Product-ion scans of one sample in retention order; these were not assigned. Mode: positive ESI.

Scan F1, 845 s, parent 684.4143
| Ion m/z | relative abundance |
| ----- | ----- |
| 292.051 | 23 |
| 392.208 | 23 |
| 398.340 | 60 |
| 399.336 | 42 |
| 399.452 | 28 |
| 423.419 | 23 |
| 550.206 | 27 |
| 667.388 | 35 |
| 681.377 | 30 |
| 684.418 | 100 |

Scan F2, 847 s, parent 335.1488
| Ion m/z | relative abundance |
| ----- | ----- |
| 136.066 | 7 |
| 148.067 | 6 |
| 154.114 | 7 |
| 270.106 | 6 |
| 287.082 | 8 |
| 289.203 | 6 |
| 307.038 | 8 |
| 316.096 | 7 |
| 319.299 | 10 |
| 335.147 | 100 |

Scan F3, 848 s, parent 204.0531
| Ion m/z | relative abundance |
| ----- | ----- |
| 94.058 | 36 |
| 105.077 | 100 |
| 106.072 | 55 |
| 110.063 | 35 |
| 117.987 | 25 |
| 120.044 | 60 |
| 125.070 | 34 |
| 136.061 | 11 |
| 160.095 | 42 |
| 162.052 | 11 |

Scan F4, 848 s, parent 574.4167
| Ion m/z | relative abundance |
| ----- | ----- |
| 117.089 | 35 |
| 133.081 | 31 |
| 305.126 | 48 |
| 307.202 | 55 |
| 309.071 | 30 |
| 365.269 | 40 |
| 557.381 | 100 |
| 558.389 | 31 |
| 572.183 | 76 |
| 572.356 | 55 |

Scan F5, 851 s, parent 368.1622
| Ion m/z | relative abundance |
| ----- | ----- |
| 91.045 | 11 |
| 105.071 | 9 |
| 117.060 | 9 |
| 126.034 | 78 |
| 127.039 | 16 |
| 283.101 | 14 |
| 321.187 | 9 |
| 351.164 | 10 |
| 366.162 | 13 |
| 368.166 | 100 |

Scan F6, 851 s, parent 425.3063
| Ion m/z | relative abundance |
| ----- | ----- |
| 98.005 | 47 |
| 117.090 | 60 |
| 121.053 | 50 |
| 126.033 | 72 |
| 264.130 | 47 |
| 308.110 | 49 |
| 371.243 | 65 |
| 407.113 | 100 |
| 407.271 | 80 |
| 423.140 | 57 |

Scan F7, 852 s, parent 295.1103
| Ion m/z | relative abundance |
| ----- | ----- |
| 97.068 | 13 |
| 108.092 | 11 |
| 121.023 | 11 |
| 134.077 | 16 |
| 144.040 | 11 |
| 145.105 | 18 |
| 249.111 | 11 |
| 279.148 | 12 |
| 293.175 | 16 |
| 295.113 | 100 |

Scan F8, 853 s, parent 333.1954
| Ion m/z | relative abundance |
| ----- | ----- |
| 103.061 | 14 |
| 151.101 | 17 |
| 158.069 | 17 |
| 261.086 | 16 |
| 295.108 | 16 |
| 315.058 | 74 |
| 316.058 | 64 |
| 316.148 | 31 |
| 317.061 | 21 |
| 331.089 | 100 |

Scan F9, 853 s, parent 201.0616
| Ion m/z | relative abundance |
| ----- | ----- |
| 102.048 | 19 |
| 103.053 | 27 |
| 104.050 | 30 |
| 115.056 | 68 |
| 116.054 | 42 |
| 129.066 | 41 |
| 130.062 | 100 |
| 135.105 | 18 |
| 140.043 | 19 |
| 147.025 | 17 |

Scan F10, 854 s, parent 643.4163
| Ion m/z | relative abundance |
| ----- | ----- |
| 262.125 | 12 |
| 277.933 | 13 |
| 299.060 | 11 |
| 305.129 | 30 |
| 330.148 | 12 |
| 333.201 | 100 |
| 334.206 | 51 |
| 382.289 | 11 |
| 487.263 | 12 |
| 641.296 | 15 |

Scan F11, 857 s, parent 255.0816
| Ion m/z | relative abundance |
| ----- | ----- |
| 113.040 | 15 |
| 115.052 | 17 |
| 127.052 | 48 |
| 128.050 | 100 |
| 140.053 | 14 |
| 153.050 | 17 |
| 154.067 | 93 |
| 155.057 | 40 |
| 164.048 | 17 |
| 181.082 | 24 |

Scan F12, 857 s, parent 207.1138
| Ion m/z | relative abundance |
| ----- | ----- |
| 91.044 | 26 |
| 94.061 | 100 |
| 105.062 | 41 |
| 106.063 | 31 |
| 115.058 | 29 |
| 120.075 | 61 |
| 132.107 | 37 |
| 134.087 | 29 |
| 145.072 | 72 |
| 149.085 | 27 |

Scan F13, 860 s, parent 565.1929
| Ion m/z | relative abundance |
| ----- | ----- |
| 283.171 | 26 |
| 284.131 | 23 |
| 337.260 | 30 |
| 369.142 | 25 |
| 412.277 | 32 |
| 423.189 | 18 |
| 449.292 | 22 |
| 545.258 | 18 |
| 562.351 | 18 |
| 565.194 | 100 |

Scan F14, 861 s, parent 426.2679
| Ion m/z | relative abundance |
| ----- | ----- |
| 105.067 | 28 |
| 107.085 | 60 |
| 117.085 | 51 |
| 119.090 | 42 |
| 266.113 | 44 |
| 333.220 | 45 |
| 334.217 | 46 |
| 351.229 | 59 |
| 352.234 | 33 |
| 426.273 | 100 |

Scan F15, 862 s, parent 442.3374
| Ion m/z | relative abundance |
| ----- | ----- |
| 105.069 | 24 |
| 107.083 | 18 |
| 117.086 | 40 |
| 121.065 | 58 |
| 147.081 | 31 |
| 266.173 | 19 |
| 333.221 | 61 |
| 351.231 | 100 |
| 425.308 | 17 |
| 426.266 | 47 |

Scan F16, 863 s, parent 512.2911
| Ion m/z | relative abundance |
| ----- | ----- |
| 323.165 | 3 |
| 390.276 | 3 |
| 469.237 | 7 |
| 470.238 | 3 |
| 471.239 | 3 |
| 484.268 | 4 |
| 496.254 | 3 |
| 497.269 | 11 |
| 499.262 | 4 |
| 512.291 | 100 |

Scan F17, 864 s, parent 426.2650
| Ion m/z | relative abundance |
| ----- | ----- |
| 105.067 | 37 |
| 119.085 | 18 |
| 121.060 | 29 |
| 147.076 | 38 |
| 266.110 | 47 |
| 333.228 | 53 |
| 334.215 | 33 |
| 351.230 | 100 |
| 424.170 | 16 |
| 426.267 | 84 |

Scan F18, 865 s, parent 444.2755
| Ion m/z | relative abundance |
| ----- | ----- |
| 105.068 | 28 |
| 117.087 | 40 |
| 119.083 | 23 |
| 121.064 | 83 |
| 147.079 | 43 |
| 333.222 | 75 |
| 334.226 | 23 |
| 351.230 | 100 |
| 352.230 | 22 |
| 426.265 | 46 |

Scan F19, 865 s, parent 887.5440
| Ion m/z | relative abundance |
| ----- | ----- |
| 333.210 | 18 |
| 351.223 | 13 |
| 352.235 | 22 |
| 426.275 | 30 |
| 427.267 | 100 |
| 428.268 | 32 |
| 444.274 | 38 |
| 445.284 | 29 |
| 446.275 | 41 |
| 447.260 | 15 |

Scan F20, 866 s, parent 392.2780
| Ion m/z | relative abundance |
| ----- | ----- |
| 96.041 | 23 |
| 97.049 | 1 |
| 98.094 | 2 |
| 124.075 | 3 |
| 268.111 | 1 |
| 268.191 | 1 |
| 350.283 | 1 |
| 379.293 | 2 |
| 390.282 | 8 |
| 392.278 | 100 |

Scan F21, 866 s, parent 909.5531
| Ion m/z | relative abundance |
| ----- | ----- |
| 296.132 | 27 |
| 298.135 | 30 |
| 353.234 | 43 |
| 356.158 | 30 |
| 426.266 | 33 |
| 466.263 | 85 |
| 467.275 | 100 |
| 468.226 | 47 |
| 469.194 | 54 |
| 483.130 | 29 |

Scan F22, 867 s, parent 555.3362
| Ion m/z | relative abundance |
| ----- | ----- |
| 290.121 | 27 |
| 325.176 | 100 |
| 343.183 | 44 |
| 396.245 | 33 |
| 425.228 | 26 |
| 442.271 | 38 |
| 443.250 | 24 |
| 552.261 | 25 |
| 552.389 | 25 |
| 553.331 | 35 |

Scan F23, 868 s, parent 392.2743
| Ion m/z | relative abundance |
| ----- | ----- |
| 95.082 | 3 |
| 96.040 | 27 |
| 98.094 | 6 |
| 105.064 | 6 |
| 335.001 | 3 |
| 365.680 | 2 |
| 379.288 | 11 |
| 390.084 | 3 |
| 390.278 | 7 |
| 392.279 | 100 |

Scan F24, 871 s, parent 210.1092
| Ion m/z | relative abundance |
| ----- | ----- |
| 89.038 | 6 |
| 113.034 | 7 |
| 114.043 | 11 |
| 115.053 | 100 |
| 116.053 | 33 |
| 117.055 | 37 |
| 128.059 | 7 |
| 129.063 | 6 |
| 141.050 | 6 |
| 142.059 | 6 |

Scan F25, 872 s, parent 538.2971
| Ion m/z | relative abundance |
| ----- | ----- |
| 130.034 | 8 |
| 387.216 | 8 |
| 388.240 | 10 |
| 389.242 | 6 |
| 402.237 | 8 |
| 505.173 | 6 |
| 522.255 | 9 |
| 535.325 | 7 |
| 536.359 | 19 |
| 538.293 | 100 |

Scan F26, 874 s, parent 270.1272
| Ion m/z | relative abundance |
| ----- | ----- |
| 113.033 | 6 |
| 115.053 | 6 |
| 121.969 | 12 |
| 134.089 | 6 |
| 140.051 | 100 |
| 141.049 | 13 |
| 167.066 | 28 |
| 213.075 | 7 |
| 252.112 | 33 |
| 268.118 | 6 |

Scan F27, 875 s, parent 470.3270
| Ion m/z | relative abundance |
| ----- | ----- |
| 100.083 | 41 |
| 101.022 | 44 |
| 105.067 | 86 |
| 120.086 | 72 |
| 157.120 | 68 |
| 307.249 | 39 |
| 309.168 | 41 |
| 319.074 | 40 |
| 451.178 | 58 |
| 468.223 | 100 |

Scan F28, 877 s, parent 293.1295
| Ion m/z | relative abundance |
| ----- | ----- |
| 91.048 | 100 |
| 92.056 | 13 |
| 94.072 | 10 |
| 95.085 | 8 |
| 103.057 | 29 |
| 118.066 | 51 |
| 119.073 | 12 |
| 120.073 | 16 |
| 130.064 | 45 |
| 135.080 | 8 |

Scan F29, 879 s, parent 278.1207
| Ion m/z | relative abundance |
| ----- | ----- |
| 91.048 | 34 |
| 115.049 | 32 |
| 116.059 | 16 |
| 117.054 | 10 |
| 118.061 | 6 |
| 130.064 | 23 |
| 132.078 | 12 |
| 142.068 | 12 |
| 143.072 | 100 |
| 144.068 | 7 |

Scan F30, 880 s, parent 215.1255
| Ion m/z | relative abundance |
| ----- | ----- |
| 91.046 | 81 |
| 102.041 | 51 |
| 103.051 | 61 |
| 104.053 | 25 |
| 115.061 | 30 |
| 117.076 | 26 |
| 118.044 | 91 |
| 119.043 | 100 |
| 120.049 | 25 |
| 131.063 | 42 |

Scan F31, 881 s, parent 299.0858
| Ion m/z | relative abundance |
| ----- | ----- |
| 121.047 | 30 |
| 130.071 | 27 |
| 133.059 | 27 |
| 140.050 | 34 |
| 146.078 | 31 |
| 174.066 | 31 |
| 263.126 | 82 |
| 264.147 | 21 |
| 280.107 | 100 |
| 281.103 | 39 |

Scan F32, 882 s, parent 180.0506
| Ion m/z | relative abundance |
| ----- | ----- |
| 94.992 | 16 |
| 104.043 | 21 |
| 105.030 | 21 |
| 109.009 | 100 |
| 110.014 | 34 |
| 112.017 | 14 |
| 136.023 | 30 |
| 164.020 | 19 |
| 165.027 | 14 |
| 180.047 | 16 |

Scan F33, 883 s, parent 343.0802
| Ion m/z | relative abundance |
| ----- | ----- |
| 293.054 | 4 |
| 296.029 | 2 |
| 297.035 | 7 |
| 310.042 | 3 |
| 311.055 | 4 |
| 327.045 | 2 |
| 328.054 | 5 |
| 328.182 | 3 |
| 341.265 | 9 |
| 343.079 | 100 |

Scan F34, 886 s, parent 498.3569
| Ion m/z | relative abundance |
| ----- | ----- |
| 98.092 | 12 |
| 99.099 | 1 |
| 262.073 | 1 |
| 317.111 | 1 |
| 345.139 | 1 |
| 378.109 | 1 |
| 380.330 | 40 |
| 381.338 | 9 |
| 496.193 | 2 |
| 498.356 | 100 |

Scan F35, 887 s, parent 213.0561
| Ion m/z | relative abundance |
| ----- | ----- |
| 99.057 | 10 |
| 102.035 | 43 |
| 103.067 | 13 |
| 104.046 | 10 |
| 115.052 | 100 |
| 116.052 | 24 |
| 117.067 | 9 |
| 129.042 | 36 |
| 130.048 | 14 |
| 132.053 | 9 |

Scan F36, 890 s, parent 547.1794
| Ion m/z | relative abundance |
| ----- | ----- |
| 110.060 | 3 |
| 306.141 | 4 |
| 312.100 | 5 |
| 342.096 | 4 |
| 419.466 | 4 |
| 517.213 | 4 |
| 530.208 | 3 |
| 532.158 | 4 |
| 545.360 | 5 |
| 547.178 | 100 |

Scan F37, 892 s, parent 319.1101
| Ion m/z | relative abundance |
| ----- | ----- |
| 92.043 | 10 |
| 122.043 | 7 |
| 130.063 | 7 |
| 146.058 | 9 |
| 286.078 | 7 |
| 300.180 | 9 |
| 301.101 | 100 |
| 302.100 | 22 |
| 317.203 | 10 |
| 319.109 | 45 |

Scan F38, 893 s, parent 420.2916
| Ion m/z | relative abundance |
| ----- | ----- |
| 105.020 | 7 |
| 302.106 | 10 |
| 322.255 | 9 |
| 373.167 | 8 |
| 404.242 | 11 |
| 405.260 | 10 |
| 406.278 | 11 |
| 418.154 | 12 |
| 418.260 | 10 |
| 420.294 | 100 |

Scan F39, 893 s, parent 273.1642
| Ion m/z | relative abundance |
| ----- | ----- |
| 108.063 | 8 |
| 118.047 | 13 |
| 122.083 | 7 |
| 146.999 | 6 |
| 172.083 | 10 |
| 222.883 | 9 |
| 257.161 | 9 |
| 258.127 | 7 |
| 271.146 | 10 |
| 273.161 | 100 |

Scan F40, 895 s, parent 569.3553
| Ion m/z | relative abundance |
| ----- | ----- |
| 353.197 | 73 |
| 358.237 | 66 |
| 360.178 | 75 |
| 414.212 | 95 |
| 422.192 | 65 |
| 428.089 | 89 |
| 459.213 | 100 |
| 551.330 | 74 |
| 567.270 | 78 |
| 567.382 | 89 |

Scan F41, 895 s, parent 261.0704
| Ion m/z | relative abundance |
| ----- | ----- |
| 95.085 | 76 |
| 104.993 | 41 |
| 111.046 | 74 |
| 112.062 | 91 |
| 121.078 | 26 |
| 128.064 | 100 |
| 131.076 | 94 |
| 136.073 | 94 |
| 205.115 | 37 |
| 259.146 | 63 |

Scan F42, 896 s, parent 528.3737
| Ion m/z | relative abundance |
| ----- | ----- |
| 141.127 | 16 |
| 151.035 | 17 |
| 255.120 | 11 |
| 294.089 | 11 |
| 431.272 | 12 |
| 447.198 | 13 |
| 477.268 | 11 |
| 510.209 | 13 |
| 525.191 | 19 |
| 526.195 | 100 |

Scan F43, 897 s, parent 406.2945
| Ion m/z | relative abundance |
| ----- | ----- |
| 105.067 | 2 |
| 110.056 | 30 |
| 264.104 | 2 |
| 288.079 | 2 |
| 289.140 | 2 |
| 343.229 | 2 |
| 355.208 | 2 |
| 382.709 | 2 |
| 382.933 | 2 |
| 406.294 | 100 |

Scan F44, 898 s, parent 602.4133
| Ion m/z | relative abundance |
| ----- | ----- |
| 281.111 | 84 |
| 371.239 | 75 |
| 372.234 | 68 |
| 411.247 | 80 |
| 429.249 | 74 |
| 469.308 | 69 |
| 585.371 | 92 |
| 587.263 | 73 |
| 599.294 | 73 |
| 600.225 | 100 |

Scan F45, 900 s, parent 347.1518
| Ion m/z | relative abundance |
| ----- | ----- |
| 99.071 | 39 |
| 106.068 | 43 |
| 118.063 | 100 |
| 130.060 | 49 |
| 170.074 | 43 |
| 286.122 | 46 |
| 293.200 | 52 |
| 314.095 | 70 |
| 327.147 | 40 |
| 331.134 | 69 |

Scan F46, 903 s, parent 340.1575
| Ion m/z | relative abundance |
| ----- | ----- |
| 104.055 | 8 |
| 105.059 | 9 |
| 112.009 | 6 |
| 130.069 | 9 |
| 140.031 | 13 |
| 145.086 | 10 |
| 146.090 | 8 |
| 159.105 | 5 |
| 322.146 | 6 |
| 340.155 | 100 |

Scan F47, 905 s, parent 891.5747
| Ion m/z | relative abundance |
| ----- | ----- |
| 353.244 | 26 |
| 354.243 | 36 |
| 413.202 | 40 |
| 428.277 | 44 |
| 429.280 | 57 |
| 430.271 | 26 |
| 446.284 | 100 |
| 447.292 | 63 |
| 448.300 | 43 |
| 481.214 | 25 |

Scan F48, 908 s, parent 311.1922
| Ion m/z | relative abundance |
| ----- | ----- |
| 105.069 | 100 |
| 107.083 | 43 |
| 117.070 | 32 |
| 119.085 | 46 |
| 121.099 | 47 |
| 131.084 | 42 |
| 145.102 | 25 |
| 261.148 | 35 |
| 265.180 | 66 |
| 293.174 | 52 |

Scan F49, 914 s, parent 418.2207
| Ion m/z | relative abundance |
| ----- | ----- |
| 105.068 | 20 |
| 108.050 | 22 |
| 110.984 | 11 |
| 261.143 | 24 |
| 293.175 | 100 |
| 294.174 | 28 |
| 302.099 | 48 |
| 303.103 | 13 |
| 311.181 | 13 |
| 416.328 | 22 |

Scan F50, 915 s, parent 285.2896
| Ion m/z | relative abundance |
| ----- | ----- |
| 88.070 | 11 |
| 106.081 | 41 |
| 109.101 | 11 |
| 113.032 | 8 |
| 166.076 | 8 |
| 265.187 | 10 |
| 266.028 | 11 |
| 274.072 | 11 |
| 281.102 | 10 |
| 285.286 | 100 |

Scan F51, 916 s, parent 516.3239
| Ion m/z | relative abundance |
| ----- | ----- |
| 288.092 | 4 |
| 327.145 | 3 |
| 395.310 | 3 |
| 480.355 | 5 |
| 486.290 | 4 |
| 488.297 | 8 |
| 489.280 | 9 |
| 490.277 | 5 |
| 514.309 | 27 |
| 516.323 | 100 |

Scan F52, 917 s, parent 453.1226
| Ion m/z | relative abundance |
| ----- | ----- |
| 149.034 | 26 |
| 150.097 | 27 |
| 263.126 | 25 |
| 264.071 | 26 |
| 301.025 | 24 |
| 306.122 | 51 |
| 382.164 | 24 |
| 419.122 | 35 |
| 420.118 | 27 |
| 451.208 | 100 |

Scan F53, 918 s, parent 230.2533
| Ion m/z | relative abundance |
| ----- | ----- |
| 106.063 | 19 |
| 109.098 | 19 |
| 110.067 | 100 |
| 113.056 | 18 |
| 115.054 | 40 |
| 140.078 | 19 |
| 157.089 | 18 |
| 159.082 | 17 |
| 168.073 | 16 |
| 201.128 | 16 |

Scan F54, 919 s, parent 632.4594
| Ion m/z | relative abundance |
| ----- | ----- |
| 290.118 | 15 |
| 305.128 | 14 |
| 319.112 | 15 |
| 321.136 | 13 |
| 365.257 | 21 |
| 423.288 | 27 |
| 615.426 | 100 |
| 616.423 | 36 |
| 617.464 | 15 |
| 630.314 | 20 |

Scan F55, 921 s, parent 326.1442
| Ion m/z | relative abundance |
| ----- | ----- |
| 105.064 | 15 |
| 118.064 | 19 |
| 130.060 | 22 |
| 140.049 | 35 |
| 185.078 | 18 |
| 262.094 | 39 |
| 263.106 | 19 |
| 280.147 | 100 |
| 281.145 | 35 |
| 293.174 | 16 |

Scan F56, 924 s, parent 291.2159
| Ion m/z | relative abundance |
| ----- | ----- |
| 91.049 | 43 |
| 110.012 | 44 |
| 115.054 | 36 |
| 122.076 | 43 |
| 191.230 | 100 |
| 268.093 | 43 |
| 273.124 | 41 |
| 274.234 | 39 |
| 289.116 | 73 |
| 289.293 | 87 |

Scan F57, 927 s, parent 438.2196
| Ion m/z | relative abundance |
| ----- | ----- |
| 105.077 | 1 |
| 117.062 | 2 |
| 119.082 | 2 |
| 121.063 | 2 |
| 154.041 | 3 |
| 275.194 | 2 |
| 280.141 | 3 |
| 305.103 | 1 |
| 423.204 | 2 |
| 438.218 | 100 |

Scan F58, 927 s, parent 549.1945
| Ion m/z | relative abundance |
| ----- | ----- |
| 99.044 | 4 |
| 130.037 | 4 |
| 276.159 | 4 |
| 339.187 | 5 |
| 345.253 | 4 |
| 416.181 | 7 |
| 454.259 | 4 |
| 546.340 | 6 |
| 547.338 | 5 |
| 549.202 | 100 |

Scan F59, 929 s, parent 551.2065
| Ion m/z | relative abundance |
| ----- | ----- |
| 206.094 | 7 |
| 259.125 | 8 |
| 277.128 | 8 |
| 345.145 | 18 |
| 363.158 | 22 |
| 449.193 | 8 |
| 450.314 | 7 |
| 535.223 | 7 |
| 549.201 | 56 |
| 551.205 | 100 |

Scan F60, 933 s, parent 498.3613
| Ion m/z | relative abundance |
| ----- | ----- |
| 97.095 | 65 |
| 118.065 | 45 |
| 327.192 | 63 |
| 372.154 | 55 |
| 481.341 | 100 |
| 482.341 | 53 |
| 483.340 | 75 |
| 488.664 | 59 |
| 495.368 | 56 |
| 496.332 | 59 |

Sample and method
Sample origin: Bacteria (unidentified marine isolate)
Acquired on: micrOTOF-Q II
Preparation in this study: Cultures in A1 liquid medium extracted with ethyl acetate; reverse phase C18 LC-MS on micrOTOF-Q II, electrospray positive mode.
Extract: ethyl acetate
Method: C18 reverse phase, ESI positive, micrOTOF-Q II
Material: bacterial culture extract
Medium: A1 liquid medium
Insecticidal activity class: C
Dataset: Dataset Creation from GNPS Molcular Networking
